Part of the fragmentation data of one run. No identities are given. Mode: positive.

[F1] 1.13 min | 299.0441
239.1064:45;
240.1094:5;
299.0442:100

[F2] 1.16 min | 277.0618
277.0613:100

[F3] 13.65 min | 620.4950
125.9918:17;
164.9597:14;
186.9625:26;
210.9201:23;
212.9149:37;
225.9317:34;
226.9151:20;
227.9268:100;
228.9104:51;
229.9215:36;
232.9216:19;
243.9407:22;
245.9359:43;
246.9207:27;
247.9325:31;
248.9166:27;
249.9313:14;
250.9129:17;
254.9253:13;
267.9413:33;
269.9376:20;
274.9320:19;
285.9528:15;
287.9470:17;
288.9317:13;
289.9436:21;
290.9268:19;
334.2424:30;
352.2522:32;
540.0048:24

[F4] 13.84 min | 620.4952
186.9633:19;
210.9200:32;
212.9149:59;
223.9363:18;
225.9309:56;
226.9153:27;
227.9264:100;
228.9100:63;
229.9214:51;
232.9212:20;
243.9397:30;
245.9364:58;
246.9214:37;
247.9330:30;
248.9173:34;
254.9246:25;
267.9410:36;
269.9368:29;
274.9324:17;
289.9430:18;
290.9261:25;
334.2407:36;
352.2533:71;
540.0051:29;
602.4788:19

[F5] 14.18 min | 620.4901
125.9921:16;
164.9589:17;
167.9395:20;
186.9629:24;
210.9197:21;
212.9157:43;
225.9313:38;
226.9158:23;
227.9263:100;
228.9106:45;
229.9220:47;
232.9223:20;
243.9396:18;
245.9374:37;
246.9199:31;
247.9328:35;
248.9162:32;
249.9312:14;
250.9134:17;
252.9318:14;
254.9261:15;
267.9410:32;
269.9370:21;
274.9331:17;
287.9484:14;
289.9421:19;
290.9272:22;
334.2413:38;
352.2520:64;
353.2561:15;
540.0037:15

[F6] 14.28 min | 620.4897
124.0062:34;
125.9930:22;
186.9639:23;
212.9157:27;
225.9309:45;
226.9140:23;
227.9270:81;
228.9099:62;
229.9222:57;
243.9408:24;
244.9252:21;
245.9371:64;
246.9214:49;
247.9325:24;
248.9171:28;
254.9266:27;
267.9410:43;
269.9382:23;
274.9314:23;
290.9304:18;
334.2412:54;
352.2522:100;
353.2564:28;
540.0068:23;
602.4822:26

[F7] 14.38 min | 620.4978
124.0062:28;
125.9921:14;
186.9644:23;
210.9199:25;
212.9150:53;
225.9306:33;
226.9148:22;
227.9265:86;
228.9102:62;
229.9219:49;
232.9221:20;
243.9410:24;
244.9239:19;
245.9373:44;
246.9205:42;
247.9335:28;
248.9173:30;
267.9413:32;
269.9369:21;
274.9325:21;
285.9521:14;
287.9484:20;
311.9470:16;
334.2411:62;
352.2520:100;
353.2537:22;
540.0045:30;
584.4705:14;
602.4813:18;
603.4820:15

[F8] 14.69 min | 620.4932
124.0068:15;
125.9916:11;
167.9384:15;
186.9635:15;
210.9197:16;
212.9155:41;
225.9303:34;
226.9142:22;
227.9262:54;
228.9102:46;
229.9209:30;
243.9395:16;
245.9368:25;
246.9204:28;
247.9325:15;
248.9165:30;
265.9475:13;
267.9424:19;
269.9363:18;
274.9323:19;
290.9279:14;
334.2407:51;
352.2520:100;
353.2550:19;
482.2251:15;
602.4785:15;
603.4846:13

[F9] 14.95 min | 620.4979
95.0856:14;
105.9952:11;
124.0069:18;
125.9919:10;
167.9391:10;
186.9631:16;
212.9159:27;
223.9359:11;
225.9316:24;
226.9143:18;
227.9266:48;
228.9102:42;
229.9223:38;
243.9413:18;
245.9375:29;
246.9199:21;
247.9336:21;
248.9167:18;
254.9258:18;
267.9412:19;
269.9369:24;
290.9281:15;
334.2421:63;
335.2461:14;
352.2521:100;
353.2560:18;
540.0040:12;
584.4705:11;
602.4791:32

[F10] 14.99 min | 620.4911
105.9963:10;
124.0064:22;
167.9378:11;
186.9633:14;
212.9147:23;
223.9346:13;
225.9298:25;
226.9143:9;
227.9261:41;
228.9099:34;
229.9221:29;
232.9219:12;
244.9261:9;
245.9361:27;
246.9207:21;
247.9334:20;
248.9161:15;
254.9259:10;
267.9419:17;
269.9356:19;
270.9203:10;
274.9327:14;
289.9433:12;
290.9275:10;
334.2410:54;
352.2516:100;
353.2550:22;
354.2480:9;
540.0037:13;
602.4819:20

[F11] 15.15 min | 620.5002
81.0693:11;
105.9953:9;
124.0064:18;
186.9635:10;
212.9152:19;
225.9307:15;
226.9145:8;
227.9262:33;
228.9105:21;
229.9220:23;
232.9213:7;
243.9403:10;
245.9376:16;
246.9204:15;
247.9339:10;
248.9180:12;
254.9251:9;
267.9415:9;
269.9371:12;
274.9303:9;
287.9466:9;
289.9425:11;
334.2409:46;
335.2452:9;
352.2518:100;
353.2558:18;
540.0059:10;
584.4693:8;
602.4808:20;
603.4842:9

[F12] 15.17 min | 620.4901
105.9956:11;
124.0069:27;
125.9907:9;
167.9397:8;
186.9629:9;
212.9152:21;
225.9312:20;
227.9266:37;
228.9105:28;
229.9217:24;
232.9203:8;
243.9397:10;
245.9368:22;
246.9218:16;
247.9333:16;
248.9164:11;
254.9261:12;
267.9424:15;
269.9367:13;
274.9331:9;
334.2411:55;
335.2437:8;
352.2520:100;
353.2549:20;
540.0084:8;
602.4792:21

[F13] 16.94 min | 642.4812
308.2573:15;
339.1976:6;
356.2229:17;
374.2340:39;
375.2386:7;
398.2338:12;
544.5055:6;
606.4550:5;
624.4622:35;
625.4669:13;
626.4618:6;
642.4736:100

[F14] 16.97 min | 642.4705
308.2566:17;
356.2242:11;
374.2348:42;
375.2388:10;
398.2359:12;
544.5101:5;
624.4641:42;
625.4659:14;
642.4744:100

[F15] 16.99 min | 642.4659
104.9614:5;
308.2567:17;
339.1984:6;
356.2218:13;
374.2346:40;
375.2382:8;
398.2336:10;
544.5064:7;
624.4637:42;
625.4653:17;
626.4656:5;
642.4744:100

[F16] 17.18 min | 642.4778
133.0849:5;
308.2560:16;
356.2229:14;
374.2332:41;
375.2352:7;
398.2332:15;
544.5064:13;
624.4629:42;
625.4637:15;
642.4734:100

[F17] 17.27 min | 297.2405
90.9763:29;
297.2407:100

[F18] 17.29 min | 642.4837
177.1116:12;
308.2564:39;
339.1964:18;
356.2231:37;
374.2346:100;
375.2385:17;
398.2317:37;
544.5068:17;
624.4642:91;
625.4639:32;
626.4656:17

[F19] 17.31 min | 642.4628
308.2556:31;
339.1960:11;
356.2242:28;
374.2346:100;
375.2365:11;
398.2333:31;
544.5046:19;
624.4625:91;
625.4652:32

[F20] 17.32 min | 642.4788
104.9615:5;
308.2562:24;
339.1975:7;
356.2224:15;
374.2343:40;
375.2369:11;
398.2354:20;
544.5065:10;
606.4551:5;
624.4631:39;
625.4664:17;
626.4667:6;
642.4736:100

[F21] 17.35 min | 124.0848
80.0497:5;
83.0598:9;
108.0445:8;
122.0965:30;
124.0871:100

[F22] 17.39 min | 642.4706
308.2559:12;
309.2584:6;
339.1990:5;
356.2244:12;
374.2339:43;
375.2372:8;
398.2350:8;
544.5088:6;
624.4631:37;
625.4670:18;
626.4662:5;
642.4733:100

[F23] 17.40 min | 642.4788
308.2553:17;
339.1962:5;
356.2235:14;
357.2256:5;
374.2340:47;
375.2352:8;
398.2336:14;
544.5056:8;
624.4628:44;
625.4650:14;
642.4730:100

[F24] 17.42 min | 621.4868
67.0543:4;
69.0694:4;
70.0647:3;
81.0700:5;
83.0855:3;
95.0858:8;
105.9960:8;
109.1015:3;
124.0063:23;
167.9380:3;
212.9155:5;
225.9312:3;
227.9261:7;
228.9100:5;
229.9218:6;
243.9400:3;
245.9369:5;
246.9204:5;
247.9338:3;
248.9164:3;
252.2685:3;
252.9295:2;
267.9411:4;
269.9377:3;
334.2413:58;
335.2443:9;
336.2372:2;
352.2520:100;
353.2554:18;
354.2500:6;
540.0039:2;
584.4723:10;
585.4743:4;
602.4810:28;
603.4830:11;
604.4821:3

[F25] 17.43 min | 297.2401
74.0968:36;
90.9771:27;
297.2397:100

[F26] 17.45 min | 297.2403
74.0970:17;
297.2407:100

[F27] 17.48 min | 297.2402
297.2408:100

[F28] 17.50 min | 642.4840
308.2561:43;
339.1969:15;
356.2234:29;
374.2328:93;
375.2376:24;
398.2345:43;
544.5057:21;
606.4504:13;
624.4622:100;
625.4661:41

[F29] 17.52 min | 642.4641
104.9612:5;
290.2467:4;
308.2547:13;
339.1968:5;
356.2227:13;
374.2340:42;
375.2365:6;
398.2334:13;
624.4630:41;
625.4667:17;
642.4731:100

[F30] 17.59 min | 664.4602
396.2136:3;
664.4544:100

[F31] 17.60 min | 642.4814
308.2555:14;
339.1972:5;
356.2222:13;
374.2343:40;
375.2365:7;
398.2340:14;
544.5048:6;
606.4507:6;
624.4626:34;
625.4655:12;
642.4730:100

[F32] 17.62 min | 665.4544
664.4553:100;
665.4576:41

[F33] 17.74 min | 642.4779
308.2564:16;
339.1972:6;
356.2229:20;
374.2341:43;
375.2376:9;
398.2337:14;
544.5026:6;
624.4620:38;
625.4652:14;
626.4647:5;
642.4735:100

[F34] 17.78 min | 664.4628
663.4635:3;
664.4542:100

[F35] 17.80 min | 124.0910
83.0603:9;
108.0447:8;
122.0967:27;
124.0872:100

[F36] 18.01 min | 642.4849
308.2568:40;
339.1983:12;
356.2232:38;
374.2329:98;
375.2358:23;
398.2344:33;
544.5073:16;
606.4502:11;
624.4620:100;
625.4683:40;
626.4703:12

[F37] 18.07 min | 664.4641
663.4650:27;
664.4558:100

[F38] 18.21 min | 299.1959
298.3476:100;
299.1967:21;
299.3510:19

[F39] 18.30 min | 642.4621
308.2571:28;
309.2578:12;
339.1965:16;
356.2237:35;
374.2339:95;
375.2360:27;
398.2341:34;
544.5055:19;
624.4626:100;
625.4649:31

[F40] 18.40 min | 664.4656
396.2156:100

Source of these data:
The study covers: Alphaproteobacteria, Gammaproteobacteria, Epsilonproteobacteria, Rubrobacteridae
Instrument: maXis
Material: bacterial cells
Extract: acetone extract of biomass
Method: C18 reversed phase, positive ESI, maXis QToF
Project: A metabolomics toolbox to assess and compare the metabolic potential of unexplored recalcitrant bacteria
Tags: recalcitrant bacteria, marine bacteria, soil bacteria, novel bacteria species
